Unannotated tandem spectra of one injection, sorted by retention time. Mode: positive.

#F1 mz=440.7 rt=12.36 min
strong (>30%): 105.1 149.2 163.2 243.4 257.4
medium (5-30%): 97.2 107.2 125.2 135.2 164.2 203.3 244.4 258.4
weak (<5%): 106.1 135.3 153.2 173.5 299.5 405.7 440.7 440.7

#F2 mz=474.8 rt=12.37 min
strong (>30%): 81.2 83.2 93.2 95.2 107.2 109.2 121.2 123.2 123.2 125.2 133.2 135.2 135.3 147.3 173.3 173.5 407.7 425.7 443.7 457.7 457.7 474.7 474.8
medium (5-30%): 115.2 389.7 389.7 443.7 474.8

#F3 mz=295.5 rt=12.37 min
strong (>30%): 263.5 295.5
medium (5-30%): 69.1 81.2 95.2 107.2 109.2 119.2 133.2 135.3 137.2 146.9 161.3 217.4 235.4 245.4 277.5
weak (<5%): 146.8

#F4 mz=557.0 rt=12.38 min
strong (>30%): 89.1 133.2 371.6
medium (5-30%): 95.2 109.2 121.2 123.2 171.3 173.3 173.5 177.3 189.3 205.3 279.4 327.5 372.6 489.8 507.7 521.9 539.8 539.8 540.0 541.0 556.8 556.9 557.0 557.0

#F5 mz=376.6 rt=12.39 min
strong (>30%): 129.1 185.3
medium (5-30%): 69.1 95.2 97.2 107.2 109.2 111.1 117.2 121.2 135.2 157.2 173.5 177.3 195.4 215.3 229.4 243.4 259.4
weak (<5%): 130.2 139.1

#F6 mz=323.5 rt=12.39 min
strong (>30%): 235.4 263.5 291.5
medium (5-30%): 69.1 95.2 151.2 207.3 217.4 235.4 292.5
weak (<5%): 81.2 93.2 161.3 221.4 264.5 323.5

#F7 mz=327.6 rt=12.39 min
strong (>30%): 277.5
medium (5-30%): 69.1 81.2 95.2 109.2 121.2 135.3 147.3 149.3 173.5 231.4 249.5 259.5 278.5 295.5 309.5 327.7

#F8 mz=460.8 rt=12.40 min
strong (>30%): 81.2 95.2 107.2 109.2 111.2 119.2 121.2 123.2 135.3 173.3 173.5 177.3 191.3 223.4 333.6 365.6 375.7 393.7 411.7 425.7 443.7 460.7

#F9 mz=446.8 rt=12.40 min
strong (>30%): 227.4 241.4 255.4 365.6 397.7
medium (5-30%): 81.2 95.2 109.2 121.2 167.3 173.5 181.3 181.3 191.3 213.3 347.6 366.6 379.7 398.7 411.7 446.7 446.7

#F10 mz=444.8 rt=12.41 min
strong (>30%): 317.6 363.6 395.7
medium (5-30%): 81.2 95.2 109.2 121.2 123.2 133.2 149.3 173.5 225.4 345.6 349.6 359.6 364.6 377.6 391.7 396.7 427.7 427.7 444.7 444.7

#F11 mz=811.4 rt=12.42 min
strong (>30%): 173.5 173.5 313.6 552.0
medium (5-30%): 89.1 95.2 119.2 121.2 121.2 126.6 133.2 134.2 135.2 152.0 167.0 175.7 177.1 184.0 223.4 247.5 326.6 539.8 620.1 677.1 764.1 795.1 795.3
weak (<5%): 88.9 89.0 94.1 96.1

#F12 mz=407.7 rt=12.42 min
strong (>30%): 407.7
medium (5-30%): 109.2 173.5 195.3 206.4 224.4 375.6 407.6
weak (<5%): 69.1 81.2 89.1 95.2 105.2 107.2 121.2 133.2 133.2 389.7

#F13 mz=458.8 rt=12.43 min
strong (>30%): 109.2 190.2 458.7
medium (5-30%): 81.2 95.2 107.2 119.2 121.2 123.2 123.2 133.2 135.3 149.3 173.5 191.2 345.6 363.6 373.6 382.6 391.7 395.7 405.7 409.7 423.7 423.7 427.7 441.7 441.7

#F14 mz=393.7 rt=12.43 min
strong (>30%): 361.6 393.6 393.7
medium (5-30%): 89.1 95.2 107.2 109.2 121.2 133.2 149.2 195.3 259.4 263.5 277.5 309.5 333.6 363.6 393.6

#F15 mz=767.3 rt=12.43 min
strong (>30%): 89.1 133.2 247.5 291.5 750.2 767.3
medium (5-30%): 85.2 87.1 121.2 131.2 147.2 149.2 165.3 173.5 173.5 177.3 292.5 335.6 751.3
weak (<5%): 115.1 139.8 203.9 220.3 232.0 261.7 268.0 273.1 340.3 368.2 455.1 526.0 581.0 630.0 736.1

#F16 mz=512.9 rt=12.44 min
strong (>30%): 89.1 133.2 327.5
medium (5-30%): 90.2 95.2 107.2 109.2 121.2 123.2 134.2 173.5 177.3 283.5 328.5 463.7 471.7 477.8 495.9 496.9 512.8 512.8 512.9
weak (<5%): 163.3 173.3 435.7 495.8 512.8

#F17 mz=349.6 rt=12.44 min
strong (>30%): 349.6
medium (5-30%): 71.2 81.2 85.2 89.1 95.2 107.2 109.2 113.2 123.2 133.2 146.8 146.9 195.3 317.5 331.6 331.6 349.6

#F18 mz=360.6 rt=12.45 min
strong (>30%): 279.5 297.5
medium (5-30%): 95.2 109.2 121.2 129.1 209.4 251.4 261.4 280.5 283.5 298.5 311.5 312.5
weak (<5%): 81.2 113.2 215.4

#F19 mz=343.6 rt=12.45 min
strong (>30%): 95.2 209.4 261.4 277.5 279.5 293.5 295.5 297.5
medium (5-30%): 81.2 109.2 121.2 133.2 135.3 251.4 275.5 280.5 343.7

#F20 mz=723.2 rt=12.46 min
strong (>30%): 89.1 133.2 247.5 291.5 706.2 707.2 723.2
medium (5-30%): 85.2 87.1 121.2 131.2 147.2 149.2 165.3 173.5 175.3 177.3 292.5 335.6
weak (<5%): 254.1 324.2 431.7 579.9 580.9 692.0 705.1

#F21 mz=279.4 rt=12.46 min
strong (>30%): 219.3 279.4
medium (5-30%): 81.2 95.2 109.2 149.2 201.2 251.4 279.4 279.5 279.5
weak (<5%): 67.1 68.1 81.1 93.2 121.2 123.2 135.3 173.5 220.3 247.4 279.5

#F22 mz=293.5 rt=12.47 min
strong (>30%): 81.2 95.2 101.2 129.2 233.4 261.4 275.5 293.5
medium (5-30%): 67.1 69.1 93.2 107.2 109.2 121.2 173.5 293.5

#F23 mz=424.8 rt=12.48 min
strong (>30%): 89.1 133.2 239.4
medium (5-30%): 177.3 195.3 240.4 407.7
weak (<5%): 71.2 85.2 95.2 130.2 151.2 173.5

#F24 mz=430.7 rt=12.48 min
strong (>30%): 303.5 331.6 349.6 363.6 381.6
medium (5-30%): 81.2 95.2 109.2 173.5 207.3 285.5 321.6 332.6 335.6 350.6 364.6 395.7 399.7 413.7 430.7 430.7

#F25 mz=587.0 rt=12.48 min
strong (>30%): 89.1 133.2 570.0 587.0
medium (5-30%): 81.2 85.1 85.2 95.2 97.2 109.2 117.2 119.2 121.2 146.8 146.8 146.9 173.5 177.3 243.5 287.5 371.6 415.7 551.8 571.0 586.9 586.9
weak (<5%): 137.9 255.9

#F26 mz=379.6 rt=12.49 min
strong (>30%): 195.3 379.6
medium (5-30%): 89.1 133.2
weak (<5%): 71.2 87.1 95.2 109.2 130.2 151.2 173.5 177.3 363.7 379.6 379.7

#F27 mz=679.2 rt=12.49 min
strong (>30%): 89.1 133.2 247.5 291.5 662.1 663.1 679.2
medium (5-30%): 85.2 87.1 121.2 131.2 147.2 165.3 173.5 173.5 175.3 177.3 292.5 335.6 535.8
weak (<5%): 662.0 679.1

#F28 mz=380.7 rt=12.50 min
strong (>30%): 89.1 195.3 380.6
medium (5-30%): 71.2 133.2 151.2 177.3 196.3
weak (<5%): 85.2 87.1 107.2 317.5 331.6 349.6 363.7 380.7

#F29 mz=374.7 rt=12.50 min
strong (>30%): 81.2 95.2 109.2 247.5 275.5 279.5 293.5 325.6
medium (5-30%): 123.2 135.3 229.4 265.5 280.5 294.5 326.6 343.6

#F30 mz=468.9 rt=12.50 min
strong (>30%): 89.1 133.2 283.5
medium (5-30%): 173.5 177.3 239.4 284.5 451.8 468.9
weak (<5%): 69.1 71.2 85.2 95.2 109.2 119.2 121.2 134.2 149.2 401.7 419.7 419.7 437.7 451.7 468.7

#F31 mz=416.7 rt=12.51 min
strong (>30%): 317.5 349.6
medium (5-30%): 95.2 109.2 123.2 141.2 275.5 289.5 293.5 307.5 318.5 335.6 350.6 367.6 381.6 385.6
weak (<5%): 399.7 416.7

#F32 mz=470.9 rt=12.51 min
strong (>30%): 227.4 270.5 470.9
medium (5-30%): 88.2 228.4 271.6
weak (<5%): 70.1 71.2 81.2 95.2 102.2 109.2 173.5 199.4 288.6 298.6 470.8

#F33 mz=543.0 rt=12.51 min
strong (>30%): 89.1 133.2 525.9 543.0
medium (5-30%): 71.2 81.2 83.2 85.2 109.2 117.2 121.2 123.2 173.5 177.3 243.5 287.5 327.5 371.6 493.8 511.8 525.8 526.9 542.9 542.9
weak (<5%): 533.7 543.1

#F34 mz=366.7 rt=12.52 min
strong (>30%): 89.1 133.2 195.3
medium (5-30%): 71.2 85.2 109.2 133.2 151.2 177.3 196.3 289.5 303.5 317.5 317.6 349.6 366.6 366.8

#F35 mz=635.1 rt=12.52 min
strong (>30%): 89.1 133.2 247.5 291.5 618.0 619.0 635.1
medium (5-30%): 85.2 87.1 121.2 130.2 147.2 165.3 173.5 177.3 191.3 292.5 335.6 415.6 429.7 491.8
weak (<5%): 430.7 443.7 492.8 585.9 635.0

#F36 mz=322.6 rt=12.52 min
strong (>30%): 89.1 151.2
medium (5-30%): 71.2 85.2 133.2 291.5
weak (<5%): 59.1 69.1 81.2 95.2 107.2 109.2 152.3 173.5 305.6 305.6

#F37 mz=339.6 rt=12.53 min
strong (>30%): 69.1 81.2 83.2 95.2 97.2 109.2 111.2 121.2 261.5 279.5 289.5 307.5
medium (5-30%): 107.2 123.2 243.5 307.6

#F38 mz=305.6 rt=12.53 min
strong (>30%): 71.2 89.1 151.2
medium (5-30%): 59.1 69.1 81.2 85.2 109.2 130.2 133.2 173.5 273.5 305.5 305.6
weak (<5%): 95.2 117.2

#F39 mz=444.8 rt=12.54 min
strong (>30%): 317.6 345.6 363.6 377.6 395.7
medium (5-30%): 81.2 95.2 109.2 121.2 123.2 135.3 173.5 327.6 335.6 346.6 349.6 364.6 396.7 409.7 444.7
weak (<5%): 427.7 444.7

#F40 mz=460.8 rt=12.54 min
strong (>30%): 69.1 81.2 95.2 109.2 121.2 135.3 167.3 241.4 255.4 361.6 369.6 379.6 393.7 411.7 460.8
medium (5-30%): 119.2 133.2 149.3 209.3 412.7 429.7 443.7 460.7

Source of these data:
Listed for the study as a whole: Synechococcus, environmental samples
Instrument: Orbitrap ID-X
Preparation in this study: Solid-phase extraction (PPL) of marine DOM and algal extracts; LC-MS/MS on Orbitrap ID-X, positive mode, data-dependent MS2.
Sample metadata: material: marine dissolved organic matter; extract: PPL solid-phase extraction; method: Orbitrap ID-X, positive mode, MS2
Project: DOM Interlab-LCMS 2021 - lab13
MassIVE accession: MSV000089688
